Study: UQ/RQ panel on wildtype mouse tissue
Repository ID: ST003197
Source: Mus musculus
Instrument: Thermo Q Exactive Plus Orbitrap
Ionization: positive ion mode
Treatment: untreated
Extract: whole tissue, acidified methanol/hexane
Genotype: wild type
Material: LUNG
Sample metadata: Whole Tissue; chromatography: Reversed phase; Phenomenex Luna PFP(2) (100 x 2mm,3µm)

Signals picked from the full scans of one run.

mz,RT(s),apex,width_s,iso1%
639.352,491,3.4e4,1,-
952.682,492,3.1e4,3,-
644.369,492,2.9e4,2,-
758.451,492,2.6e4,2,-
751.489,492,2.4e4,1,-
755.551,492,2.4e4,3,-
800.584,492,2.4e4,3,-
906.655,492,2.8e4,2,-
955.738,492,2.5e4,3,-
811.604,492,2.4e4,1,-
901.706,492,2.9e4,1,-
942.722,492,2.8e4,3,-
944.720,492,2.6e4,1,-
866.700,492,4.1e4,4,-
961.719,492,2.6e4,5,-
821.590,492,2.4e4,2,-
963.735,492,2.3e4,2,-
923.614,492,2.9e4,2,-
901.722,493,3.3e4,3,-
793.550,493,3.3e4,6,-
916.690,493,3.1e4,4,-
942.736,493,2.9e4,2,-
796.536,493,2.6e4,7,-
814.646,494,4.4e4,5,40
647.461,494,4.0e4,1,-
926.741,494,3.8e4,1,-
802.607,494,3.4e4,44,-
677.482,494,3.0e4,2,-
968.649,494,2.7e4,3,-
838.611,494,2.6e4,2,-
600.474,494,2.6e4,12,-
815.527,494,2.3e4,1,-
761.596,494,2.4e4,3,-
849.584,494,2.4e4,2,-
888.758,494,2.4e4,2,-
645.450,494,2.3e4,8,-
811.590,494,2.6e4,2,-
688.518,495,2.5e4,8,-
941.727,495,6.5e4,9,50
675.498,495,2.9e4,2,-
